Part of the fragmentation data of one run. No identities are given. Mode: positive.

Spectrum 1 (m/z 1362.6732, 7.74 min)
m/z (Th)	484.2511	320.0911	302.0813	415.1649	645.2802	433.1757	562.2216	644.2797	761.3117	485.2537	272.1742	284.0688	120.0796	416.1711	772.3371	587.2582	146.0255	243.1320	486.2535	258.1050	235.1140	173.1278	240.0966	435.1754	266.1591	690.2860	330.1656	646.2733
norm. int.	100	89	88	53	51	50	49	41	38	37	32	32	30	29	25	24	24	23	22	21	21	21	20	19	18	17	17	16

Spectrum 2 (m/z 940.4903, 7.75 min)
m/z (Th)	120.0803	129.1017	823.5029	159.0930	716.4503	136.0786	329.1799	356.1402	251.1481	195.1107	320.0904	607.3443	121.0832	141.0995	344.1755	216.0935	215.1383	524.7517	272.1660	244.1570	716.9564	189.1027	217.0963	277.1175	187.0720	453.2201	158.0881	840.3918
norm. int.	100	60	48	31	29	27	25	22	22	21	20	20	20	20	19	18	18	18	18	18	18	17	17	17	17	17	16	16

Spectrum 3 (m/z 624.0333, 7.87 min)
m/z (Th)	622.0292	540.0054	477.9876	558.0145	393.9695	475.9942	624.0317	455.9860	413.9756	415.9704
norm. int.	100	12	5	5	3	3	3	3	2	2

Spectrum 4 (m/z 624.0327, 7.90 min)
m/z (Th)	622.0286	540.0046	477.9876	558.0151	475.9938	393.9706	455.9865	624.0309	413.9756	415.9729	331.9544
norm. int.	100	13	6	6	4	4	3	3	3	3	3

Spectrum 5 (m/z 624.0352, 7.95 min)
m/z (Th)	622.0293	540.0062	477.9873	558.0165	475.9947	393.9721	455.9881	415.9722	413.9779	624.0330	541.0087	351.9597	331.9538
norm. int.	100	14	7	5	4	4	4	3	3	3	2	2	2

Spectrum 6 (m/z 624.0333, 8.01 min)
m/z (Th)	622.0284	540.0046	477.9875	558.0156	393.9709	475.9940	455.9852	624.0341	413.9773	415.9711	541.0113
norm. int.	100	12	5	4	3	3	3	3	2	2	2

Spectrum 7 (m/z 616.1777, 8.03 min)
m/z (Th)	616.1760	557.1620	558.1631	614.1740	498.1442	555.1694	539.9954	309.0981	136.0676	130.1025	244.1882	472.5741	557.5502	557.2603	229.1209	154.9919	226.1538	346.2044	479.9747	336.2393	307.8761	422.1021	61.8879	120.0896	556.1763	232.1245	525.4536	544.7418
norm. int.	100	47	14	8	7	7	6	5	5	5	5	5	5	4	4	4	4	4	4	4	4	4	4	4	4	4	4	4

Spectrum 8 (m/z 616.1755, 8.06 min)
m/z (Th)	616.1772	557.1612	558.1667	614.1688	555.1682	499.1539	572.1505	129.1043	123.0484	120.0744	131.0848	133.0677	557.9957	311.2832	498.1488	141.0725	133.0860	425.8268	478.8389	528.1089	559.1789	327.9732	449.9118	494.0291	497.5167	558.0359	227.0915	443.8399
norm. int.	100	45	18	8	8	5	5	5	4	4	4	4	4	4	4	4	4	4	4	4	4	3	3	3	3	3	3	3

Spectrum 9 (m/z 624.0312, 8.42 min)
m/z (Th)	622.0292	540.0062	477.9898	558.0162	393.9714	475.9933	455.9854	413.9747	624.0306
norm. int.	100	13	5	4	4	3	3	2	2

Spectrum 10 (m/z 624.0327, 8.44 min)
m/z (Th)	622.0292	540.0055	477.9893	558.0150	393.9707	475.9928	455.9871	413.9761	624.0314	331.9533
norm. int.	100	14	7	4	4	3	3	3	2	2

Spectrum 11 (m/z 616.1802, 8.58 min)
m/z (Th)	616.1729	557.1586	300.9993	614.1691	104.1066	316.0242	283.0189	184.0712	373.6720	127.0156	331.9458	558.1601	76.1106	539.9899	277.0111	516.7063	98.1091	178.1623	281.0487	321.0761	288.9276	464.9862	286.0224	518.2267	263.1452	557.7807	508.1152	101.0727
norm. int.	100	29	20	20	19	16	15	14	14	13	13	13	12	12	12	12	12	12	12	12	11	11	11	11	11	11	11	11

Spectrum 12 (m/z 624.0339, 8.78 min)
m/z (Th)	622.0287	540.0042	477.9874	558.0177	393.9698	475.9930	624.0327	415.9719	455.9867	331.9525	413.9780	541.0098
norm. int.	100	17	6	5	4	4	3	3	3	3	3	3

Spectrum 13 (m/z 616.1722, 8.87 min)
m/z (Th)	616.1738	557.1615	614.1618	539.9975	540.0400	558.1697	184.0689	305.9747	163.1485	231.1472	400.3134	422.9315	420.1196	259.9052	136.0583	533.7790	149.0319	490.2498	477.0092	185.0167	307.0326	341.2110	199.1443	601.1344	260.1423	289.9694	494.7758	206.0789
norm. int.	100	29	21	20	18	16	15	15	15	15	15	15	14	14	14	14	14	14	13	13	13	13	12	12	12	12	12	12

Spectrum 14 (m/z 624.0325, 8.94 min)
m/z (Th)	622.0295	540.0049	477.9893	558.0171	393.9694	475.9924	455.9882	624.0318	413.9739	415.9718
norm. int.	100	13	5	5	4	3	3	2	2	2

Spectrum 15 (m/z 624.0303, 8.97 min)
m/z (Th)	622.0297	540.0053	477.9905	558.0167	393.9704	475.9935	415.9706	455.9846	413.9788	624.0325	541.0049
norm. int.	100	13	6	5	4	4	3	3	3	2	2

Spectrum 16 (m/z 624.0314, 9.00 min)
m/z (Th)	622.0298	540.0050	477.9885	558.0149	393.9695	475.9927	455.9879	415.9722	624.0299	331.9531	413.9783	541.0059
norm. int.	100	14	7	6	5	4	4	3	3	3	2	2

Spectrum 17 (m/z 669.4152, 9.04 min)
m/z (Th)	669.4133	622.0403	351.1611	373.1513	372.2095	375.2074	341.2107	104.1046	335.1465	285.1424	562.2966	446.9142	516.2983	200.1074	333.9539	184.0726	105.0724	334.9444	421.2364	161.0435	508.7966	475.2122	496.2223	201.1149	290.1689	317.1879	458.2173	522.3956
norm. int.	100	24	12	12	12	11	10	10	10	10	10	9	9	9	9	9	9	9	9	8	8	8	8	8	8	8	8	8

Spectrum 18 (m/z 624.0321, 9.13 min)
m/z (Th)	622.0287	540.0048	477.9895	558.0145	393.9713	475.9940	455.9850	413.9749	415.9711	624.0362	331.9539
norm. int.	100	14	7	5	4	4	4	3	3	2	2

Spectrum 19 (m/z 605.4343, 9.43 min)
m/z (Th)	605.4351	303.2203	131.0799	143.0797	145.0963	105.0643	157.0960	477.3532	175.1412	215.1732	119.0805	213.1574	169.0960	133.0948	117.0666	181.0950	109.0961	107.0814	183.1109	161.1266	239.1720	129.0650	279.2007	95.0821	195.1077	135.1102	207.1102	167.0793
norm. int.	100	33	31	24	24	24	23	21	19	19	18	18	17	17	17	17	16	16	16	16	15	14	14	14	14	13	13	13

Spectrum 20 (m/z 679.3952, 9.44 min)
m/z (Th)	359.1769	341.1668	184.0664	377.1845	360.1800	342.1712	357.1349	378.1925	358.1448	357.1880	356.1306	343.1671	343.2032	378.1481	256.0775	185.0691	676.4354	373.1459	359.2370	215.0092	186.0717	341.2253	677.4321	493.3623	363.2355	170.9971	361.1354	447.0458
norm. int.	100	83	40	31	27	15	10	9	6	5	5	4	4	4	4	4	4	4	3	3	3	3	3	3	3	3	3	3

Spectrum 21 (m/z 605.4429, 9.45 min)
m/z (Th)	605.4457	275.1893	211.1088	161.0937	133.0984	149.1286	187.1107	143.0812	309.2090	163.1428	241.1892	107.0856	157.0966	195.1072	319.1771	366.2338	257.1495	229.1496	323.1966	189.1576	253.1869	315.2225	197.1259	377.1989	119.0807	275.1249	285.2516	295.1537
norm. int.	100	47	41	38	37	37	37	31	31	30	28	28	27	27	26	26	25	25	25	24	24	23	23	23	22	22	22	22

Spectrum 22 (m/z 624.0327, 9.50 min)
m/z (Th)	622.0288	540.0071	477.9893	558.0146	475.9920	393.9707	624.0312	455.9870	415.9720	413.9749	331.9564	541.0093
norm. int.	100	14	6	5	5	4	3	3	3	3	2	2

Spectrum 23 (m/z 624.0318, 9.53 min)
m/z (Th)	622.0285	540.0046	477.9869	558.0143	475.9932	393.9710	455.9861	624.0301	415.9715
norm. int.	100	13	5	5	3	3	3	3	2

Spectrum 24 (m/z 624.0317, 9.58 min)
m/z (Th)	622.0291	540.0048	477.9875	558.0159	393.9717	475.9940	455.9869	415.9718	331.9538	541.0094	624.0322
norm. int.	100	15	5	5	4	4	3	3	3	3	2

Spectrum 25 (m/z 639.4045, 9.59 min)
m/z (Th)	639.4057	335.1251	184.0712	341.2166	336.1342	184.1067	566.4384	200.0626	217.0239	327.2230	221.0572	139.0681	393.9477	357.0113	422.0122	547.3056	310.2033	507.9006	254.1435	145.1266	173.0576	211.0508	282.1797	338.1351	257.1724	319.2395	328.2502	263.2292
norm. int.	100	37	34	24	22	15	15	14	13	13	13	13	12	12	12	11	11	11	11	11	11	11	11	11	11	11	11	10

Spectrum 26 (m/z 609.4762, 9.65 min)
m/z (Th)	609.4768	213.1590	211.1421	369.2757	327.2272	201.1601	305.2439	143.0822	225.1596	203.1721	439.3437	109.0962	187.1478	239.1737	145.0994	401.3297	459.3369	265.1881	341.2465	281.2196	199.1462	151.1451	135.1133	317.2490	607.4661	335.2721	427.3406	131.0847
norm. int.	100	33	28	27	25	25	23	22	19	19	19	18	18	18	17	17	17	17	17	16	16	16	16	15	15	15	15	15

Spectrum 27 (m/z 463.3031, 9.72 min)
m/z (Th)	463.3024	337.2860	337.1618	294.3168	152.0573	264.0423	157.9856	186.0833	238.2206	140.0660	223.0831	283.8180	367.2026	141.0582	174.1338	312.0472	308.0327	312.3237	155.0651	378.2056	301.0018	452.0090	308.1967	396.8960	126.9708	184.9868	297.2351	227.9367
norm. int.	100	14	13	8	8	6	6	6	6	6	6	6	6	6	6	5	5	5	5	5	5	5	5	5	5	5	5	5

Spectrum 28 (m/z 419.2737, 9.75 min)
m/z (Th)	419.2762	265.0542	354.1554	175.1478	213.9133	250.1002	209.0340	355.2722	154.9447	289.1302	136.9267	171.0625	250.9091	182.0490	318.9781	359.1342	380.2210	180.9735	415.7548	155.0091	219.9766	228.1768	178.9830	149.0972	340.0733	363.2102	258.0783	358.2344
norm. int.	100	12	8	7	7	7	7	7	7	6	6	6	6	6	6	6	6	6	6	6	6	6	6	5	5	5	5	5

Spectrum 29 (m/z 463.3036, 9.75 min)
m/z (Th)	294.3138	463.3026	312.3235	392.2969	337.2706	303.1956	448.3262	169.0292	98.0953	136.0326	204.1940	135.1253	299.1646	254.9805	188.8949	288.0800	295.3179	192.9157	341.2473	350.9793	383.9237	281.7989	199.0823	461.3072	250.9528	301.1535	301.6781	302.3130
norm. int.	100	73	18	12	11	10	9	9	8	8	8	7	7	7	7	7	7	7	7	7	7	7	6	6	6	6	6	6

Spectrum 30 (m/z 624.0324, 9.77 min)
m/z (Th)	622.0287	540.0048	477.9894	558.0175	475.9935	455.9869	393.9688	413.9741	624.0330	331.9523	415.9718	541.0059
norm. int.	100	15	7	5	4	4	4	3	3	3	2	2

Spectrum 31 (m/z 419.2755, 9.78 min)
m/z (Th)	419.2784	235.0254	339.2199	149.0213	269.7968	372.8808	261.1626	340.0000	291.1279	215.9796	310.0478	158.9239	293.1417	106.0629	141.1219	227.0432	249.1894	117.9620	384.8123	83.1040	137.9941	354.1715	377.8101	399.1366	134.9983	170.9978	193.0482	161.1317
norm. int.	100	15	15	15	14	13	13	12	12	12	12	12	12	12	12	12	12	12	12	11	11	11	11	11	10	10	10	10

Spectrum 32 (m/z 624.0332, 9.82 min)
m/z (Th)	622.0291	540.0052	477.9886	558.0161	393.9702	455.9860	475.9946	415.9702	413.9765	624.0363	331.9546	541.0076
norm. int.	100	15	7	5	4	4	4	3	2	2	2	2

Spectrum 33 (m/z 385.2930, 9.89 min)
m/z (Th)	385.2910	327.2224	339.2159	210.0498	247.0603	95.0907	328.2296	342.0373	283.0537	247.1447	241.0886	239.1942	241.1411	320.7984	322.2098	343.3105	198.0936	233.8415	253.9089	301.1536	97.9772	149.1313	175.1452	203.0311	322.0885	137.0966	383.2815	137.0058
norm. int.	100	17	9	8	7	7	7	7	7	7	7	7	7	7	7	7	6	6	6	6	6	6	6	6	6	6	6	6

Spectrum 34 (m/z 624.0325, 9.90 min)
m/z (Th)	622.0287	540.0056	477.9876	558.0159	393.9710	475.9926	455.9875	415.9706	413.9760	624.0367	331.9535
norm. int.	100	16	6	6	4	4	3	3	3	3	3

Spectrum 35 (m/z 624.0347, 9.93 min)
m/z (Th)	622.0286	540.0059	477.9889	558.0153	393.9705	475.9927	455.9869	415.9719	413.9776	624.0336
norm. int.	100	14	6	6	4	4	3	3	3	2

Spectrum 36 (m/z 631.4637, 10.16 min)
m/z (Th)	327.2296	328.2330	321.2387	330.2410	265.7603	475.0052	476.9654	152.1443	300.7950	414.3416	463.9709	241.0609	505.9177	150.9452	360.1370	373.2379	324.8735	149.0293	622.0201	173.0705	371.2054	502.3517	395.1280	506.0786	327.3215	341.2548	448.1632	344.2061
norm. int.	100	46	9	9	8	8	8	7	7	7	7	7	7	7	7	7	6	6	6	6	6	6	6	6	6	6	6	6

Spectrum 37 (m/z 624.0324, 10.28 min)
m/z (Th)	622.0295	540.0053	477.9896	558.0148	393.9706	455.9854	475.9935	624.0338	413.9775	331.9544	541.0068	351.9606	289.9406
norm. int.	100	14	8	6	4	4	4	3	3	2	2	2	2

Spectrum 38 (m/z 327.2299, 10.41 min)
m/z (Th)	327.2278	121.0324	185.1221	107.0828	141.9923	133.1111	251.1734	158.1106	60.0625	97.9733	246.8729	286.1906	143.0875	147.1137	149.0997	175.1242	186.2244	217.2024	98.9813	119.0868	206.1644	227.1242	281.1354	325.2083	137.0919	195.9981	269.1900	306.9001
norm. int.	100	13	12	11	11	11	11	10	10	10	10	10	10	10	10	10	9	9	9	9	9	9	9	9	9	9	9	9

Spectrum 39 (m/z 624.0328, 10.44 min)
m/z (Th)	622.0298	540.0070	477.9894	558.0163	475.9924	624.0353	331.9538	393.9700	413.9781	455.9852	415.9700	541.0083
norm. int.	100	16	6	4	4	3	3	3	3	3	3	2

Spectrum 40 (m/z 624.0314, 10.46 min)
m/z (Th)	622.0287	540.0052	477.9886	558.0158	475.9939	455.9876	393.9705	413.9774	624.0334	415.9711	331.9539	541.0090	351.9615
norm. int.	100	13	6	5	4	4	4	3	3	2	2	2	2

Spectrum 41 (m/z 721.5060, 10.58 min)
m/z (Th)	721.5032	184.0735	622.0151	475.2170	185.0869	321.2047	476.2150	285.1754	267.1577	493.2242	495.3749	150.9536	169.0332	449.2390	489.2201	705.5049	166.0794	166.0538	200.1468	379.2953	515.2675	303.1806	155.1205	474.6587	513.4072	547.2913	106.0466	328.2284
norm. int.	100	87	19	18	18	18	17	16	15	15	15	14	12	12	12	12	12	12	12	12	12	12	11	11	11	11	11	11

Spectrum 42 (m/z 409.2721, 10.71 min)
m/z (Th)	169.0265	112.9989	94.9904	170.0300	157.0976	141.9561	323.2242	184.0150	309.0176	156.8958	136.9687	181.0849	226.0681	167.0261	191.0293	264.2816	374.8798	237.0687	113.9616	162.0567	186.0239	407.2072	143.9819	170.0049	187.0338	127.9876	245.0929	129.9742
norm. int.	100	100	13	10	9	8	7	6	5	5	5	5	5	5	5	5	5	5	5	5	4	4	4	4	4	4	4	4

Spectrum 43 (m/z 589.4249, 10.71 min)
m/z (Th)	589.4240	334.1540	302.1550	271.9235	470.7091	260.9862	409.0383	218.8727	290.9281	325.2157	384.6879	482.1545	408.8816	186.9577	280.9272	299.1358	306.2459	551.2422	409.9434	283.1355	255.8799	307.2328	323.2349	471.0197	558.1192	309.9233	333.1881	400.9340
norm. int.	100	8	7	6	5	5	5	5	5	5	5	5	5	5	5	5	5	5	5	5	5	5	5	5	5	4	4	4

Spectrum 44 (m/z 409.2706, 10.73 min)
m/z (Th)	112.9999	169.0257	139.0156	94.9887	141.9621	184.0219	137.0013	170.0298	125.1408	188.0082	70.0404	150.9892	97.0988	154.9374	213.9222	112.0197	257.1277	55.9808	143.0055	265.8544	95.0888	121.0302	221.9210	369.4345	390.1967	97.0664	109.0978	400.7270
norm. int.	100	81	10	6	6	5	5	4	4	4	4	4	4	4	3	3	3	3	3	3	3	3	3	3	3	3	3	3

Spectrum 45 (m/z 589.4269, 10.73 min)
m/z (Th)	589.4299	321.2674	229.9158	301.1438	255.0728	547.1288	541.1011	284.9517	325.8560	201.1718	183.1100	326.9262	332.9196	382.1656	397.3954	175.9749	294.8913	326.2473	280.8756	248.0550	376.3436	380.9387	419.2684	470.0278	475.1441	238.8747	263.1582	184.0769
norm. int.	100	11	10	10	10	9	9	9	9	8	8	8	8	8	8	8	8	8	7	7	7	7	7	7	7	7	7	7

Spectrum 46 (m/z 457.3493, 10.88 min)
m/z (Th)	457.3494	325.1462	455.2460	74.0336	123.1167	244.1945	365.1681	451.7561	161.0512	226.0326	239.1038	252.0944	229.2202	299.1153	179.8566	299.9547	167.0416	362.3021	113.0014	260.9189	264.9728	136.0607	200.0514	387.2851	134.0670	163.1467	413.2100	155.9834
norm. int.	100	10	8	8	8	7	7	7	7	6	6	6	6	6	6	6	6	6	6	6	6	5	5	5	5	5	5	5

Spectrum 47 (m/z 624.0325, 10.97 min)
m/z (Th)	622.0295	540.0051	477.9886	558.0154	393.9701	475.9948	455.9847	624.0331	413.9751	415.9715	331.9521
norm. int.	100	15	7	6	4	3	3	3	3	3	2

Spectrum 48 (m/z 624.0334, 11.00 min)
m/z (Th)	622.0286	540.0053	477.9898	558.0176	475.9937	455.9867	393.9705	331.9532	624.0365	413.9778	351.9609	415.9710	541.0092	289.9419
norm. int.	100	16	7	5	5	5	4	4	3	3	2	2	2	2

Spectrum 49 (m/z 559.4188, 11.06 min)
m/z (Th)	559.4172	188.9824	245.1301	145.0164	425.0595	131.0573	134.1083	281.2354	112.9980	349.2398	293.9021	376.0928	291.2229	491.1873	113.0720	329.0825	275.9328	388.7451	260.0780	239.0559	97.8946	215.8861	267.9586	276.9516	337.1983	518.2921	301.1536	319.2622
norm. int.	100	11	9	9	8	8	8	8	8	8	8	8	8	8	8	8	7	7	7	7	7	7	7	7	7	7	7	7

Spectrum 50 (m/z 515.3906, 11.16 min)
m/z (Th)	515.3909	177.1237	253.1050	226.1367	171.0004	328.0987	474.1781	323.9962	267.1815	211.1478	121.1002	259.2548	464.4162	202.9405	228.9403	373.7642	485.2142	252.9501	171.0654	95.0461	304.0720	467.2907	163.8709	189.0234	203.0594	322.9952	474.0439	327.2388
norm. int.	100	7	7	6	6	6	6	5	5	5	5	5	5	5	5	5	5	5	5	4	4	4	4	4	4	4	4	4

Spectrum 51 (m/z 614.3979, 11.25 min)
m/z (Th)	334.1592	335.1653	332.1375	337.1678	277.0909	319.1891	333.1343	352.1703	353.1663	151.9848	238.0632	173.9921	279.0997	278.0944	164.9975	333.1633	291.1030	309.1173	275.0772	329.1268	296.0967	192.0580	305.1139	229.0454	225.0421	224.0523	264.0820	295.1043
norm. int.	100	73	42	37	36	31	31	31	27	24	24	23	23	23	22	22	21	21	20	20	19	19	19	19	18	18	18	16

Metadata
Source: Homo sapiens
Acquired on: maXis
Run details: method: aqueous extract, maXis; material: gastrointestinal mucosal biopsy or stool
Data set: Human dataset
Tags: Human, Gastrointestinal tract
